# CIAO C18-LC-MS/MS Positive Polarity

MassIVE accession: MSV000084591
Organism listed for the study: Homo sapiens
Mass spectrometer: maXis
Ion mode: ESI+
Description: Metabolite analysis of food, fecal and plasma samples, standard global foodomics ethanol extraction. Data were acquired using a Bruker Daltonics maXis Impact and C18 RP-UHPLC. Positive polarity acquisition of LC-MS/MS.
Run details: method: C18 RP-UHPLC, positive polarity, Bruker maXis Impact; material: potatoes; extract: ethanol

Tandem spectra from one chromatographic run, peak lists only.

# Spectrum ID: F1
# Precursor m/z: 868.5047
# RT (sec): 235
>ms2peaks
868.5044, 100
//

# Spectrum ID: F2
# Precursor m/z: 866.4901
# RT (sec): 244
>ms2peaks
141.1001, 1
158.0869, 1
268.1667, 1
326.1734, 1
395.2025, 1
437.2178, 1
445.1805, 1
453.1779, 1
622.0283, 1
866.4893, 100
//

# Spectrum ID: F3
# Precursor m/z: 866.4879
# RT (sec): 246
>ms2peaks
395.2038, 3
417.1826, 3
493.2372, 3
503.7764, 3
510.1689, 3
854.3981, 3
866.4872, 100
//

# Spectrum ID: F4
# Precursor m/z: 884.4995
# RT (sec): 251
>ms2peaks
227.1725, 2
251.0825, 2
357.1580, 3
453.1757, 17
454.1771, 3
455.1840, 2
864.5625, 2
881.4553, 5
882.4590, 4
884.4970, 100
//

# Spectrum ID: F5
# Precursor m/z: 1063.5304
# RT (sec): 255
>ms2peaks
411.2900, 12
429.3009, 42
430.3038, 13
591.3541, 6
737.4101, 26
738.4139, 11
865.4598, 8
883.4670, 100
884.4697, 46
885.4726, 13
//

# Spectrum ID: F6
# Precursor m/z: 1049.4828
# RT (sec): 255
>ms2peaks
205.0928, 2
273.1282, 2
318.1451, 2
411.2901, 2
429.3017, 4
430.3077, 3
440.1909, 2
797.3816, 2
883.4752, 2
1049.4806, 100
//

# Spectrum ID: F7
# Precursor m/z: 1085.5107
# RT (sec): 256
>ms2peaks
209.0804, 1
429.2996, 2
607.2949, 1
883.4674, 4
884.4651, 5
885.4704, 3
886.4636, 1
1082.5165, 1
1083.5073, 3
1085.5114, 100
//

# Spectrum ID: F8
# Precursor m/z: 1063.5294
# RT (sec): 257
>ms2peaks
411.2907, 10
429.3000, 42
430.3037, 13
591.3535, 6
737.4105, 25
738.4106, 11
865.4581, 8
883.4691, 100
884.4711, 53
885.4728, 16
//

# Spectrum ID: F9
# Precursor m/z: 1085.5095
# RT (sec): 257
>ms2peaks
157.8153, 5
429.2080, 4
430.3079, 3
453.2036, 3
607.2951, 3
622.0272, 3
673.2682, 6
884.4669, 7
885.4841, 5
1085.5138, 100
//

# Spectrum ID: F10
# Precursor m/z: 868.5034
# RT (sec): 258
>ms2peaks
177.0557, 4
865.4764, 2
866.4901, 47
868.5049, 100
//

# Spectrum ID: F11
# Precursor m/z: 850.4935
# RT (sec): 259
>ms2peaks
177.0611, 2
476.2612, 1
564.2716, 1
585.2510, 2
623.2587, 1
673.2824, 1
850.4930, 100
//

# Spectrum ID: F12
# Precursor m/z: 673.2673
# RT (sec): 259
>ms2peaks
136.0778, 8
173.0966, 6
227.1028, 6
243.1410, 6
402.1738, 5
459.1936, 10
613.2512, 42
614.2443, 15
615.2518, 7
673.2669, 100
//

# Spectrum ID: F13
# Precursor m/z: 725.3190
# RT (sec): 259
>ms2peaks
110.0723, 11
123.0404, 10
137.0594, 9
177.0551, 18
209.0812, 11
333.0637, 28
413.1827, 17
415.1979, 13
723.4527, 10
725.3181, 100
//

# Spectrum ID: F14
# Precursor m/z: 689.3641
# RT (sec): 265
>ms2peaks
86.0979, 5
201.1233, 6
271.1804, 7
288.2048, 18
289.0855, 7
368.1913, 5
401.2880, 48
402.2903, 9
576.2810, 20
689.3651, 100
//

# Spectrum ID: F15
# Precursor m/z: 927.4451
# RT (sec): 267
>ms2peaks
120.0831, 2
306.1567, 1
314.1440, 1
344.1754, 2
538.2419, 3
539.2380, 2
555.2626, 2
751.3901, 1
899.4564, 2
927.4473, 100
//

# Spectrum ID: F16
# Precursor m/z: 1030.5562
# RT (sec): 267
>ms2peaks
86.0955, 1
226.1566, 1
285.1131, 1
542.3187, 1
564.2183, 1
689.3565, 1
1030.5555, 100
//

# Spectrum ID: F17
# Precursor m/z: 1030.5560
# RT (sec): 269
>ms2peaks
129.1024, 2
280.1299, 2
357.2494, 6
413.3040, 5
560.2453, 3
721.4047, 2
867.4692, 6
1030.5543, 100
//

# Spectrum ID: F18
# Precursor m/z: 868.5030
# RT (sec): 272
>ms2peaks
129.0535, 3
147.0672, 5
213.1631, 4
253.1935, 4
269.1933, 2
413.3140, 2
544.2967, 2
850.4713, 2
866.4894, 32
868.4995, 100
//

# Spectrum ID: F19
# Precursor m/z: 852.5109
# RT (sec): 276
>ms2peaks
850.4952, 1
852.5117, 100
//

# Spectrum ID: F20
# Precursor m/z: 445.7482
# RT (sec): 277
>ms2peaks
85.0286, 7
111.0450, 3
398.3435, 61
399.3430, 16
400.3523, 4
445.7486, 100
//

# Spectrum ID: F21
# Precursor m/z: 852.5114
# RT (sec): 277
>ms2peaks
852.5118, 100
852.9000, 2
853.0031, 2
//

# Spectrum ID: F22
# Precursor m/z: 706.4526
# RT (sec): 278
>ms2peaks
706.4524, 100
//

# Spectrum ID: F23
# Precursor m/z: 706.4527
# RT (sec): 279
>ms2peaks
86.0974, 3
129.1024, 3
136.0761, 1
215.1401, 2
228.1725, 1
243.1366, 1
294.1841, 1
302.0997, 1
704.4276, 1
706.4527, 100
//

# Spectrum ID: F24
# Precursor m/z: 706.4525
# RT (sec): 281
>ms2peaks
86.0972, 2
129.1037, 1
209.0806, 1
215.1384, 1
263.1421, 1
332.1397, 1
401.1700, 1
644.0157, 1
704.4376, 2
706.4514, 100
//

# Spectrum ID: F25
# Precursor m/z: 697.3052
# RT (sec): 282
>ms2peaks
355.1873, 6
363.0932, 21
365.1057, 96
366.1098, 13
697.3032, 100
//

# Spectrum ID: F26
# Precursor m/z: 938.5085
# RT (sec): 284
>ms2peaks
189.0766, 1
335.1343, 1
380.3297, 1
398.3419, 1
734.4491, 1
894.5206, 8
895.5254, 4
896.5264, 1
936.4150, 1
938.5091, 100
//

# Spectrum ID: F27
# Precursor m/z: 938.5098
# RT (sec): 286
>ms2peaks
171.0629, 1
189.0770, 1
313.1287, 1
469.2405, 1
622.0222, 2
894.5187, 7
895.5247, 6
896.5219, 1
936.4219, 1
938.5103, 100
//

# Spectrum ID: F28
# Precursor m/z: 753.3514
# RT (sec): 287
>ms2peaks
145.0499, 1
181.0841, 1
227.2049, 1
285.1324, 1
467.1381, 2
509.1451, 1
527.1590, 2
528.1661, 1
591.2946, 1
753.3510, 100
//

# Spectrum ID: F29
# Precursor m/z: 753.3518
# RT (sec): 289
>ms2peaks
120.0800, 2
129.1036, 3
211.0939, 3
357.2448, 3
431.1885, 3
477.2303, 2
509.1404, 2
527.1560, 3
607.2618, 3
753.3520, 100
//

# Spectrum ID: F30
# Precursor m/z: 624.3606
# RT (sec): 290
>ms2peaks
477.9896, 5
540.0068, 13
558.0170, 4
622.0287, 100
//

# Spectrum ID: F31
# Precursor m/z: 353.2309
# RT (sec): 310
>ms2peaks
107.0887, 4
121.0655, 3
123.1188, 4
195.0972, 4
205.0852, 4
223.0946, 3
229.0756, 3
235.1319, 3
351.2151, 12
353.2302, 100
//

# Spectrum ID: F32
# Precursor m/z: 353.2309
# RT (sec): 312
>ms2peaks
109.1001, 6
123.0833, 10
137.0992, 5
181.0837, 7
211.0676, 6
229.0748, 8
293.1361, 9
293.1748, 6
351.2164, 7
353.2314, 100
//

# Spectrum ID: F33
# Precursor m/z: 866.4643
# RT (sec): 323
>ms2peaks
181.0978, 17
199.1084, 21
225.1244, 27
243.1349, 31
313.1561, 30
328.1695, 20
328.2280, 13
356.2186, 17
511.2546, 100
512.2578, 31
//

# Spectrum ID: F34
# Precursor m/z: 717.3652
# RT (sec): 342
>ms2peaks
123.0430, 9
137.0583, 8
209.0795, 5
229.1426, 5
267.1224, 5
367.2467, 8
399.1988, 4
555.3147, 7
715.3504, 13
717.3666, 100
//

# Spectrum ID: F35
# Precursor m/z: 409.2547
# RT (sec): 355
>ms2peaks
123.0450, 15
123.0807, 10
164.0854, 7
177.0908, 7
179.1028, 10
181.0856, 16
193.0845, 6
223.0967, 10
237.1111, 9
409.2568, 100
//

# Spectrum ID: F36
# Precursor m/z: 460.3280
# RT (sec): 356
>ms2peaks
96.0828, 4
97.0650, 7
99.0445, 7
123.0828, 4
133.1052, 5
139.0072, 6
250.2534, 10
262.2547, 24
280.2643, 100
281.2685, 26
//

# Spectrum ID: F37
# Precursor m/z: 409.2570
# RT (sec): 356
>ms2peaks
123.0809, 8
139.0079, 12
179.0680, 11
181.0883, 14
209.0812, 9
237.1088, 8
251.0897, 10
279.1609, 9
349.1664, 9
409.2545, 100
//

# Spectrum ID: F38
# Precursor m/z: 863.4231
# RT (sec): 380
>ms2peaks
181.0484, 1
181.0861, 1
197.0801, 1
237.1132, 1
271.1130, 1
359.1712, 2
359.6754, 1
440.1935, 1
539.3218, 1
863.4227, 100
//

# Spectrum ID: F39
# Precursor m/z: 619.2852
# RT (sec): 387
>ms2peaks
283.0203, 39
337.2745, 17
393.9715, 19
413.9785, 15
415.9741, 13
455.9880, 19
475.9946, 21
477.9909, 40
540.0063, 100
558.0162, 32
//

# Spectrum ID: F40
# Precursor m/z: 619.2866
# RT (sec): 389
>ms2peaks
283.0210, 11
331.9557, 9
393.9732, 19
413.9782, 13
415.9742, 12
455.9887, 17
475.9948, 21
477.9908, 36
540.0072, 100
558.0160, 34
//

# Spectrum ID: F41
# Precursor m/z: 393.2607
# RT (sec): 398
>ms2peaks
123.0424, 9
137.0573, 11
163.0792, 9
193.0861, 8
205.0852, 14
223.1306, 14
237.1134, 12
291.1549, 14
347.1816, 17
393.2619, 100
//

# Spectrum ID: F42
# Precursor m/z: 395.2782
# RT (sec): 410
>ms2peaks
123.0404, 3
123.0803, 5
139.0089, 4
163.0724, 4
181.0850, 4
209.0787, 11
223.0954, 6
223.1344, 4
379.3196, 3
395.2769, 100
//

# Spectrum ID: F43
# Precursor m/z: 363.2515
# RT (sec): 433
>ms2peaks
105.0024, 3
135.0798, 3
139.0074, 3
147.0831, 2
157.0200, 4
181.0859, 3
223.0983, 2
305.1386, 3
361.2348, 29
363.2527, 100
//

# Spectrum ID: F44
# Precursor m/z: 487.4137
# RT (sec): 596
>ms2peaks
123.0429, 29
123.0808, 10
137.0587, 19
181.0832, 9
197.0789, 16
209.0798, 36
237.1090, 12
255.1205, 16
485.4003, 10
487.4124, 100
//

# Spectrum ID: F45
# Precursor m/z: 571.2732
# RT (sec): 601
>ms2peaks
123.0426, 100
137.0583, 53
179.0686, 42
181.0843, 43
197.0782, 46
209.0799, 38
223.0957, 36
237.1117, 51
295.1534, 35
311.1487, 43
//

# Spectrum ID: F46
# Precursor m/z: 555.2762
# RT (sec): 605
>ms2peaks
123.0426, 100
137.0603, 43
179.0699, 40
197.0822, 40
209.0804, 42
223.0942, 37
237.1101, 50
295.1147, 34
295.1534, 47
311.1479, 34
//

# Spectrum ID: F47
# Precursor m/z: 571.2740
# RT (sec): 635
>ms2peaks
123.0425, 100
137.0582, 65
181.0851, 46
195.1011, 33
197.0808, 51
209.0796, 61
237.1088, 49
295.1194, 33
295.1546, 35
325.1624, 32
//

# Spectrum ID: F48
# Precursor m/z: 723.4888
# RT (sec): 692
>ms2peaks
495.2668, 88
496.2701, 25
551.3290, 100
552.3317, 33
607.3911, 90
608.3932, 35
663.4530, 68
664.4581, 31
685.4347, 53
686.4403, 14
//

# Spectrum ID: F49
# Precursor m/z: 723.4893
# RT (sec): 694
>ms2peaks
439.2036, 18
495.2676, 82
496.2698, 30
551.3282, 100
552.3315, 33
607.3928, 87
608.3956, 34
663.4542, 52
664.4565, 25
685.4349, 46
//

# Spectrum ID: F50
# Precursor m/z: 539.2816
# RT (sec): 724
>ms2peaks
123.0433, 18
195.0993, 12
209.0791, 12
237.1120, 20
281.2965, 11
282.2810, 100
283.2826, 23
295.1525, 16
299.3072, 19
537.2614, 13
//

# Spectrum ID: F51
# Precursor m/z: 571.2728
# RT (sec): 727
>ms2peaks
123.0432, 100
137.0588, 57
179.0704, 35
181.0846, 49
193.0848, 47
197.0796, 71
209.0802, 51
237.1126, 54
295.1528, 39
329.1583, 41
//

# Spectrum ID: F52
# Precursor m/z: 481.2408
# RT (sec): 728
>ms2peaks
123.0427, 100
179.0687, 41
181.0848, 34
193.0867, 33
209.0792, 33
235.1321, 31
237.1104, 78
251.1280, 29
295.1512, 30
479.2776, 36
//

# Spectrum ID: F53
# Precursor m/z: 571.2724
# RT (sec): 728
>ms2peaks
123.0436, 100
137.0589, 68
181.0850, 72
193.0839, 51
197.0802, 73
209.0806, 48
237.1118, 79
267.1218, 54
295.1522, 55
329.1606, 48
//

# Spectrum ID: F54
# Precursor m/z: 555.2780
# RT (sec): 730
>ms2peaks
123.0432, 100
181.0848, 69
195.1014, 57
197.0794, 42
209.0800, 39
237.1108, 85
251.1267, 42
295.1154, 55
295.1523, 49
311.1479, 44
//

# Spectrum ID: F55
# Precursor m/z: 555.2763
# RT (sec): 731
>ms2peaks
123.0426, 100
137.0586, 56
181.0844, 68
193.0850, 48
209.0788, 51
237.1114, 92
251.1274, 59
253.1066, 52
295.1178, 49
295.1532, 59
//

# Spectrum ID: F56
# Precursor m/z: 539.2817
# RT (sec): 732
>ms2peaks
123.0426, 92
193.0845, 41
209.0807, 36
237.1101, 46
251.1262, 42
282.2789, 100
293.1366, 55
295.1162, 38
295.1562, 36
537.2592, 41
//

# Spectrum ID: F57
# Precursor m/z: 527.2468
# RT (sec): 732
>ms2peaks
123.0428, 100
137.0573, 60
181.0841, 42
197.0805, 43
209.0789, 93
223.0929, 47
237.1105, 54
251.1263, 41
267.1197, 47
283.1156, 41
//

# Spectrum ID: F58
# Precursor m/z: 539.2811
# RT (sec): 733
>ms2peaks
123.0427, 100
137.0581, 39
181.0847, 40
209.0793, 34
237.1093, 50
253.1065, 37
282.2813, 86
295.1164, 34
295.1530, 61
537.2593, 40
//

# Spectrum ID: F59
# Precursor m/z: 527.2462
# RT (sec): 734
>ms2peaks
123.0426, 100
137.0585, 43
181.0844, 47
193.0840, 48
195.0997, 51
197.0792, 64
209.0797, 75
237.1103, 65
267.1202, 65
283.1162, 35
//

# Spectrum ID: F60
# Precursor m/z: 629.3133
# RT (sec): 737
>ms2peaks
123.0425, 100
137.0587, 61
181.0853, 65
197.0786, 81
209.0792, 72
237.1123, 81
295.1551, 55
311.1478, 83
323.1473, 94
329.1581, 99
//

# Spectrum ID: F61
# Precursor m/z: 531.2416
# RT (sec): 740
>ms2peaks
123.0424, 100
137.0590, 55
181.0834, 59
193.0856, 36
195.1002, 35
197.0795, 61
209.0793, 47
223.0957, 32
237.1098, 40
267.1209, 37
//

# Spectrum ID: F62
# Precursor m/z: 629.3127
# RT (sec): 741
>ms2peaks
123.0424, 100
137.0582, 65
181.0840, 47
195.1004, 41
197.0802, 66
209.0807, 74
237.1110, 55
311.1487, 50
323.1487, 63
329.1579, 75
//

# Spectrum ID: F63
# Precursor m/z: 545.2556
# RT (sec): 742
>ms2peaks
123.0426, 83
137.0586, 66
181.0844, 43
193.0847, 44
195.1000, 33
197.0784, 70
209.0789, 100
237.1132, 41
255.1203, 31
283.1187, 36
//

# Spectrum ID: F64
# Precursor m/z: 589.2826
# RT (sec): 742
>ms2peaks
123.0425, 100
137.0580, 62
181.0837, 45
197.0793, 66
209.0807, 49
211.0952, 43
237.1098, 61
255.1220, 51
329.1587, 57
587.5445, 45
//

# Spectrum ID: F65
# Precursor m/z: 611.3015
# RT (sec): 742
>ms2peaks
123.0420, 100
137.0590, 78
181.0846, 55
197.0790, 67
209.0789, 75
237.1118, 81
295.1538, 54
311.1465, 58
323.1472, 80
609.3371, 60
//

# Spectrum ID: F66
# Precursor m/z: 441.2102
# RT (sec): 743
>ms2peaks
123.0425, 100
137.0590, 41
179.0688, 40
181.0845, 35
193.0833, 35
197.0804, 37
209.0793, 57
223.0951, 44
237.1107, 62
251.1254, 33
//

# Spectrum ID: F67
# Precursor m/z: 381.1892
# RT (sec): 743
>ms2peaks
123.0430, 49
179.0690, 39
179.1043, 28
181.0846, 30
195.0991, 49
209.0799, 100
223.0955, 35
237.1109, 40
379.1730, 33
381.1858, 44
//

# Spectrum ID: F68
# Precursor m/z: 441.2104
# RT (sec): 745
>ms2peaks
123.0430, 100
137.0588, 36
179.0703, 42
181.0841, 30
193.0839, 49
195.1002, 32
209.0799, 61
237.1109, 65
251.1258, 38
295.1516, 29
//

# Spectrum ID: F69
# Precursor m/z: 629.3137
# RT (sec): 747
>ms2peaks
123.0423, 100
137.0581, 48
181.0842, 52
197.0797, 73
209.0786, 44
237.1131, 55
253.1056, 43
311.1467, 55
323.1481, 87
329.1590, 64
//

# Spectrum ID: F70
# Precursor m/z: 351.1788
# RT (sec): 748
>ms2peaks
123.0429, 24
179.0684, 30
193.0840, 31
209.0793, 30
223.0944, 24
235.0961, 59
237.1118, 32
293.1375, 100
349.1990, 35
351.1776, 65
//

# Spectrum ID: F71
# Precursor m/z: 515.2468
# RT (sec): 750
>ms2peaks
123.0425, 100
137.0576, 54
165.0522, 27
179.0696, 38
181.0851, 42
197.0799, 60
209.0806, 45
211.0958, 27
237.1107, 50
267.1208, 27
//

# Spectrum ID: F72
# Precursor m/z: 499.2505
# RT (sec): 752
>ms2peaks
123.0422, 100
137.0584, 44
179.0685, 45
181.0843, 79
193.0845, 43
195.1002, 45
209.0795, 68
223.0938, 52
237.1113, 73
251.1273, 42
//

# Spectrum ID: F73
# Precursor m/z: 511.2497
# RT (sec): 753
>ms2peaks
123.0424, 100
137.0580, 46
193.0838, 34
197.0800, 47
209.0791, 71
223.0963, 38
237.1100, 50
251.1265, 31
267.1221, 36
509.2694, 34
//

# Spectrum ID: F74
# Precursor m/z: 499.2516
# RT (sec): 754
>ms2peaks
123.0430, 100
137.0580, 38
181.0851, 52
193.0837, 38
195.0994, 36
197.0798, 36
209.0795, 67
237.1115, 60
251.1261, 34
267.1214, 37
//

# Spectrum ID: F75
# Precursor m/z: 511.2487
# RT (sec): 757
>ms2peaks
123.0429, 100
137.0586, 35
181.0844, 45
193.0831, 46
197.0800, 40
209.0794, 83
223.0957, 39
237.1110, 44
251.1243, 36
267.1200, 68
//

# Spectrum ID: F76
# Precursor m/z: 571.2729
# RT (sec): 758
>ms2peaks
123.0429, 100
137.0583, 34
181.0836, 33
195.0980, 31
197.0782, 38
209.0784, 48
237.1113, 42
267.1210, 26
311.1455, 33
329.1605, 30
//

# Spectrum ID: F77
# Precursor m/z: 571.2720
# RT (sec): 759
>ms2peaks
123.0424, 100
137.0581, 55
179.0691, 44
181.0844, 75
193.0845, 55
197.0801, 59
209.0796, 65
237.1106, 56
251.1261, 52
311.1475, 46
//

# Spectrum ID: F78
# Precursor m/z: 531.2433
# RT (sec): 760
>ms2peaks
123.0427, 100
137.0577, 54
181.0851, 35
197.0798, 50
209.0798, 44
237.1107, 36
251.1256, 30
255.1209, 31
267.1219, 30
529.2643, 26
//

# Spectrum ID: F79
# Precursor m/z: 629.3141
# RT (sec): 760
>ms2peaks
123.0428, 100
137.0581, 74
181.0851, 64
197.0797, 88
209.0798, 76
237.1102, 55
253.1052, 47
311.1478, 68
323.1457, 55
329.1575, 89
//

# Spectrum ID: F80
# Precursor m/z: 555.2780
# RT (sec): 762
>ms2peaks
123.0428, 100
137.0587, 58
181.0854, 80
193.0844, 52
197.0798, 60
209.0799, 65
237.1109, 86
295.1187, 42
295.1531, 47
311.1464, 55
//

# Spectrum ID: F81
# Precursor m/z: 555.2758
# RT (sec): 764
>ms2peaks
123.0426, 100
137.0583, 47
181.0851, 58
193.0842, 43
195.1009, 49
197.0793, 51
237.1112, 94
251.1257, 44
295.1530, 49
311.1454, 44
//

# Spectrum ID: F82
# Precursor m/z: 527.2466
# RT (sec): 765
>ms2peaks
123.0426, 100
137.0589, 35
181.0845, 44
193.0840, 40
195.1008, 33
197.0808, 33
209.0791, 81
223.0950, 38
237.1099, 44
267.1206, 57
//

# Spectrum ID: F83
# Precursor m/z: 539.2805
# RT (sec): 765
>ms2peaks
123.0423, 70
181.0849, 77
193.0856, 74
195.1010, 56
197.0809, 52
209.0797, 66
235.1329, 49
237.1111, 100
295.1524, 62
537.2576, 52
//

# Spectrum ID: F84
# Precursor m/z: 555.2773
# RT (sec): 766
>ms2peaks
123.0422, 100
137.0580, 42
181.0843, 48
193.0842, 52
195.0994, 51
209.0798, 55
237.1112, 65
267.1231, 38
295.1526, 49
311.1490, 40
//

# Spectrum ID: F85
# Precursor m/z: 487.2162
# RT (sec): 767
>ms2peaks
123.0433, 89
137.0588, 22
181.0852, 31
193.0853, 28
197.0786, 43
209.0796, 100
210.0834, 21
223.0967, 44
237.1120, 27
283.1171, 27
//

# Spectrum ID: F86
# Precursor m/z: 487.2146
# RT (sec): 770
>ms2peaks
123.0430, 64
137.0585, 27
181.0850, 34
193.0846, 25
197.0799, 56
209.0795, 100
223.0938, 31
267.1201, 26
283.1191, 30
297.1308, 23
//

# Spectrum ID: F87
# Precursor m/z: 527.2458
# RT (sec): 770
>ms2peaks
123.0424, 100
137.0580, 50
181.0843, 52
193.0838, 55
197.0801, 45
209.0789, 75
223.0951, 33
237.1096, 39
267.1210, 42
295.1529, 35
//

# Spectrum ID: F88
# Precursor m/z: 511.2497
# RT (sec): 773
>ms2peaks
123.0425, 100
137.0581, 60
181.0828, 54
193.0836, 37
195.1003, 42
197.0799, 43
209.0793, 67
237.1101, 71
267.1219, 53
509.2566, 41
//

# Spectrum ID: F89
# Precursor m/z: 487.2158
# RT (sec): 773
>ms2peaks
123.0423, 88
137.0578, 56
179.0688, 33
181.0858, 42
193.0850, 27
197.0799, 54
209.0797, 100
223.0948, 40
267.1187, 28
283.1163, 31
//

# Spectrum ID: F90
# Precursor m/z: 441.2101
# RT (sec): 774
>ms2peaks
123.0427, 100
137.0585, 31
179.0686, 50
181.0858, 32
193.0843, 42
197.0792, 55
209.0805, 67
223.0960, 38
237.1111, 71
251.1257, 38
//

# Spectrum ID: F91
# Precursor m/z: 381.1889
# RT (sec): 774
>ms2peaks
121.0631, 62
123.0420, 97
193.0838, 77
195.0997, 49
209.0799, 100
223.0939, 66
237.1115, 64
321.1313, 51
379.1734, 49
381.1872, 61
//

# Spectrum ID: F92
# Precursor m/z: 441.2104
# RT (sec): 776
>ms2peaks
123.0426, 100
179.0695, 31
181.0857, 35
193.0858, 34
197.0800, 28
209.0798, 53
223.0950, 26
235.1327, 37
237.1098, 51
251.1272, 29
//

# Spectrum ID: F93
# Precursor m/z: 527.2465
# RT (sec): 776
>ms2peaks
123.0431, 100
137.0579, 46
181.0854, 53
193.0849, 51
197.0792, 57
209.0788, 73
223.0959, 42
237.1100, 69
267.1209, 40
283.1180, 38
//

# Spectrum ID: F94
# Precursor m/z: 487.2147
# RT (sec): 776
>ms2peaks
123.0417, 80
137.0583, 27
181.0842, 27
197.0782, 37
209.0795, 100
223.0952, 33
237.1088, 21
255.1227, 21
267.1199, 34
283.1154, 33
//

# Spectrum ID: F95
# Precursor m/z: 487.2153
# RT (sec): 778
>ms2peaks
123.0423, 88
137.0594, 36
179.0696, 34
181.0843, 34
195.0997, 28
197.0796, 62
209.0795, 100
223.0960, 41
237.1107, 29
283.1169, 34
//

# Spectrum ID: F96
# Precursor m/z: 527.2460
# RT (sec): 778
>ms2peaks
123.0427, 100
137.0587, 52
181.0858, 49
197.0788, 53
209.0790, 100
223.0940, 50
237.1120, 49
267.1207, 63
283.1165, 38
295.1505, 35
//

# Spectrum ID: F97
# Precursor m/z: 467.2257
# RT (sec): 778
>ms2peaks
123.0427, 100
163.0734, 28
181.0846, 38
193.0841, 49
209.0790, 69
221.1145, 28
223.0956, 46
237.1096, 55
251.1243, 29
465.2374, 68
//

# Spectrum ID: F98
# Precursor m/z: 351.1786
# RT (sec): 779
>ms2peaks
123.0424, 40
179.0707, 27
193.0846, 50
209.0787, 30
235.0947, 74
237.1090, 34
293.1357, 100
349.1619, 27
349.1985, 34
351.1760, 66
//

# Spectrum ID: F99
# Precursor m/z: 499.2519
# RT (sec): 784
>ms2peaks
123.0423, 100
137.0596, 47
181.0855, 51
193.0842, 38
195.0994, 39
197.0790, 40
209.0794, 50
223.0934, 40
237.1098, 62
295.1526, 42
//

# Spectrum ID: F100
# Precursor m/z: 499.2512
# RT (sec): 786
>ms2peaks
123.0424, 100
137.0581, 44
179.0694, 42
181.0840, 43
193.0848, 31
195.1021, 30
209.0791, 35
235.1307, 28
237.1097, 55
497.2745, 26
//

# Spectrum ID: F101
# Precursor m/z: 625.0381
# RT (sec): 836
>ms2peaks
477.9907, 5
540.0064, 13
622.0289, 100
623.0316, 19
//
